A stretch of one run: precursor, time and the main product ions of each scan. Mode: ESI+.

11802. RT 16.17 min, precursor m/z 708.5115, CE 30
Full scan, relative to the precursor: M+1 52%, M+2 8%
1. 159.8484 : 15
2. 200.9656 : 16
3. 207.1348 : 17
4. 260.0867 : 19
5. 302.7800 : 43
6. 302.8013 : 35
7. 428.3225 : 15
8. 495.2661 : 100
9. 551.3268 : 68
10. 599.1410 : 19

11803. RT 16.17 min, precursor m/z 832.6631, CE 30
1. 159.8391 : 18
2. 184.0730 : 16
3. 239.0938 : 23
4. 263.8699 : 16
5. 299.0611 : 37
6. 302.8006 : 42
7. 355.0693 : 32
8. 647.1954 : 18
9. 701.2227 : 24
10. 832.6594 : 100

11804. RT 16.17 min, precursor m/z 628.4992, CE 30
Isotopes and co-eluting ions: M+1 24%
1. 89.0602 : 73
2. 121.8385 : 33
3. 133.0856 : 55
4. 234.2468 : 40
5. 262.2519 : 51
6. 264.2686 : 39
7. 302.7949 : 100
8. 416.6772 : 33
9. 468.1104 : 35
10. 570.3232 : 32

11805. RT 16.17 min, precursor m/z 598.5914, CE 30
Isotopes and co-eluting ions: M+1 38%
1. 110.0875 : 8
2. 143.1782 : 8
3. 163.9127 : 7
4. 250.2525 : 100
5. 264.2693 : 10
6. 302.7892 : 33
7. 341.0976 : 10
8. 357.2996 : 9
9. 488.7624 : 11
10. 542.9194 : 9

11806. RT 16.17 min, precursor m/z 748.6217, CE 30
1. 58.9842 : 9
2. 79.0625 : 10
3. 184.0731 : 100
4. 191.9396 : 9
5. 219.0086 : 10
6. 247.8596 : 9
7. 302.7997 : 15
8. 384.3235 : 13
9. 385.3277 : 28
10. 386.3316 : 13

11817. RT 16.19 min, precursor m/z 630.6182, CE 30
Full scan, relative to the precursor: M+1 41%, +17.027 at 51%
1. 73.0179 : 8
2. 97.0595 : 8
3. 213.8645 : 7
4. 250.2520 : 10
5. 262.2527 : 100
6. 264.2679 : 25
7. 280.2629 : 12
8. 302.7889 : 25
9. 304.8974 : 9
10. 459.8705 : 8

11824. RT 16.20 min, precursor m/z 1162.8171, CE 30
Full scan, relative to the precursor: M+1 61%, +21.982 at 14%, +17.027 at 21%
1. 110.9113 : 8
2. 269.9973 : 9
3. 292.2992 : 100
4. 302.7972 : 18
5. 319.2630 : 9
6. 416.1316 : 10
7. 448.8077 : 8
8. 564.5261 : 11
9. 772.0083 : 9
10. 843.0563 : 10

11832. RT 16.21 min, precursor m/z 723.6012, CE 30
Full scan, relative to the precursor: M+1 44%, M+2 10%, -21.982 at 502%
1. 62.0868 : 4
2. 135.0702 : 4
3. 210.7568 : 9
4. 289.8263 : 4
5. 302.7892 : 14
6. 302.8083 : 4
7. 360.3926 : 5
8. 495.2643 : 10
9. 551.3270 : 8
10. 723.5999 : 100

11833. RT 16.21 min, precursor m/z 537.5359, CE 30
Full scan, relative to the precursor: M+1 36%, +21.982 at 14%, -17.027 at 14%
1. 163.8132 : 13
2. 213.2026 : 20
3. 213.2137 : 55
4. 281.2948 : 36
5. 282.2788 : 100
6. 311.3782 : 12
7. 367.3373 : 14
8. 419.1911 : 14
9. 423.8287 : 14
10. 469.8858 : 12

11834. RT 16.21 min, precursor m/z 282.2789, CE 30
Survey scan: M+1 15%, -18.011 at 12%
1. 75.8922 : 22
2. 182.9799 : 19
3. 229.8303 : 18
4. 282.2790 : 100

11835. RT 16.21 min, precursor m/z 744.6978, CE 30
1. 63.0101 : 21
2. 87.0471 : 23
3. 222.1311 : 21
4. 236.7390 : 21
5. 302.7956 : 100
6. 343.0444 : 22
7. 384.3246 : 63
8. 386.3395 : 28
9. 698.6934 : 21
10. 713.5436 : 24

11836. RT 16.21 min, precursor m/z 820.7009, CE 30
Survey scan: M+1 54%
1. 98.8906 : 68
2. 157.0792 : 100
3. 189.0018 : 66
4. 250.2485 : 67
5. 280.8528 : 67
6. 302.7851 : 74
7. 489.3745 : 75
8. 520.1894 : 63
9. 580.4525 : 70
10. 604.5302 : 70

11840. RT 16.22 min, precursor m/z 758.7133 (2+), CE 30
1. 184.0731 : 100
2. 299.0611 : 32
3. 302.7804 : 17
4. 302.7993 : 27
5. 359.0275 : 26
6. 384.3258 : 18
7. 386.3418 : 14
8. 414.3717 : 14
9. 792.3804 : 11
10. 1191.5718 : 12

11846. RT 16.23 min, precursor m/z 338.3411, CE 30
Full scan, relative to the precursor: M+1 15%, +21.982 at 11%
1. 54.0204 : 16
2. 62.1950 : 20
3. 108.6805 : 15
4. 131.3279 : 16
5. 134.6985 : 14
6. 175.5715 : 16
7. 302.7918 : 100
8. 334.2743 : 17

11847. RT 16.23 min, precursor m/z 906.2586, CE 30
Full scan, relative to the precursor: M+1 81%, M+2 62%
1. 198.9485 : 52
2. 239.0949 : 58
3. 299.0612 : 62
4. 302.7820 : 91
5. 302.8023 : 75
6. 359.0267 : 100
7. 425.2734 : 52
8. 600.5406 : 55
9. 662.5189 : 53
10. 701.6562 : 57

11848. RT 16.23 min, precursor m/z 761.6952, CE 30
1. 86.0969 : 8
2. 184.0731 : 100
3. 185.0765 : 18
4. 186.8636 : 5
5. 302.7906 : 11
6. 384.3259 : 9
7. 538.1327 : 6
8. 559.2991 : 5
9. 618.5896 : 5
10. 745.6264 : 5

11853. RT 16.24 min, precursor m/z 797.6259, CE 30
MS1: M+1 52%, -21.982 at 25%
1. 61.9919 : 73
2. 163.9888 : 100
3. 184.0728 : 71
4. 261.7223 : 75
5. 318.3808 : 83
6. 515.3692 : 82
7. 622.6580 : 84
8. 628.3474 : 81
9. 671.0074 : 74
10. 680.7675 : 85

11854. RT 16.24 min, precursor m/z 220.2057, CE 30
1. 187.8509 : 9
2. 202.1228 : 9
3. 215.8448 : 8
4. 216.0525 : 7
5. 220.2056 : 100

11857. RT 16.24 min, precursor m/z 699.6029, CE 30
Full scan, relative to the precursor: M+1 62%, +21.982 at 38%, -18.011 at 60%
1. 107.9189 : 35
2. 200.8044 : 33
3. 209.9075 : 35
4. 240.9616 : 30
5. 302.7986 : 94
6. 358.3069 : 31
7. 384.3248 : 100
8. 400.3199 : 38
9. 417.3467 : 39

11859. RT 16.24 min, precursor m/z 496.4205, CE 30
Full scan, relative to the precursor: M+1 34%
1. 89.0601 : 47
2. 115.9520 : 31
3. 129.8625 : 29
4. 133.0860 : 43
5. 152.0423 : 29
6. 273.8483 : 34
7. 302.7970 : 100
8. 334.9265 : 31
9. 400.0290 : 31
10. 423.0979 : 30

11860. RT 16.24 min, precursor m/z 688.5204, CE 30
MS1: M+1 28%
1. 89.0600 : 100
2. 110.9087 : 52
3. 151.1147 : 53
4. 218.2774 : 50
5. 302.7863 : 74
6. 337.4123 : 56
7. 392.1611 : 50
8. 594.9158 : 59
9. 608.3491 : 65
10. 657.1644 : 62

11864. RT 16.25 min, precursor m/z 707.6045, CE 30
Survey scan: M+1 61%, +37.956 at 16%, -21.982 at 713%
1. 60.0472 : 16
2. 82.9085 : 16
3. 184.0730 : 22
4. 302.7920 : 55
5. 373.4475 : 17
6. 379.9268 : 16
7. 496.7336 : 17
8. 560.4457 : 19
9. 613.3039 : 18
10. 707.6047 : 100

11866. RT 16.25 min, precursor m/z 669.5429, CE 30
1. 56.0522 : 47
2. 58.9973 : 40
3. 86.9880 : 43
4. 105.0702 : 73
5. 140.0995 : 43
6. 386.3395 : 100
7. 432.7680 : 50
8. 488.5959 : 47

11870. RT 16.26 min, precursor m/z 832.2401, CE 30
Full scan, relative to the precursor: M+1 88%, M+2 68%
1. 167.0563 : 16
2. 239.0947 : 22
3. 285.0090 : 24
4. 299.0611 : 39
5. 302.7779 : 27
6. 302.7993 : 100
7. 355.0701 : 43
8. 657.0916 : 18
9. 711.4705 : 43
10. 711.5343 : 22

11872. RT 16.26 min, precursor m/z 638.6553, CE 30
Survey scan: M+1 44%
1. 61.9452 : 21
2. 146.0648 : 33
3. 192.0498 : 28
4. 302.7903 : 67
5. 305.7304 : 27
6. 309.3259 : 26
7. 310.3103 : 100
8. 349.9977 : 25

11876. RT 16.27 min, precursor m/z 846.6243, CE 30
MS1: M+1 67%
1. 161.1986 : 37
2. 181.8197 : 39
3. 302.7826 : 100
4. 302.8032 : 73
5. 313.8174 : 47
6. 434.1146 : 37
7. 481.7873 : 38
8. 661.6096 : 39
9. 701.5116 : 60
10. 723.8683 : 42

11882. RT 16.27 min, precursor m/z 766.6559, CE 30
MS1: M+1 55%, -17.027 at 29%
1. 293.1834 : 21
2. 302.7929 : 100
3. 334.0687 : 21
4. 345.8602 : 21
5. 366.4406 : 26
6. 398.4055 : 23
7. 425.6622 : 23
8. 493.3928 : 32
9. 506.7355 : 23
10. 702.2405 : 28

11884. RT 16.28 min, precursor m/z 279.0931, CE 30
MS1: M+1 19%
1. 50.9361 : 4
2. 82.9416 : 5
3. 83.0961 : 4
4. 120.9387 : 5
5. 149.0233 : 25
6. 209.0007 : 5
7. 214.9042 : 5
8. 219.0564 : 5
9. 279.0929 : 100

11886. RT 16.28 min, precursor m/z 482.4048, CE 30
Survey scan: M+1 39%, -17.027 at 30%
1. 51.0589 : 35
2. 78.0976 : 37
3. 89.0600 : 99
4. 97.0223 : 45
5. 133.0858 : 90
6. 241.2937 : 47
7. 277.2693 : 40
8. 302.7799 : 70
9. 302.8007 : 100
10. 346.6749 : 45

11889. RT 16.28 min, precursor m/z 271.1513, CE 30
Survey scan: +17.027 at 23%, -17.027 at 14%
1. 61.9864 : 21
2. 80.9965 : 19
3. 96.1188 : 17
4. 206.2389 : 19
5. 271.1509 : 100

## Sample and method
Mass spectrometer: Thermo Q Exactive HF-X Orbitrap
This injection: method: data-dependent MS2, positive mode; run type: pooled QC; chromatography: Reversed phase; Thermo Accucore C30 (150 x 2.1mm,2.6um); material: Hep3B Cells
Title: Hep3B PNPLA3 wild type and PNPLA3(I148M) lipidomics
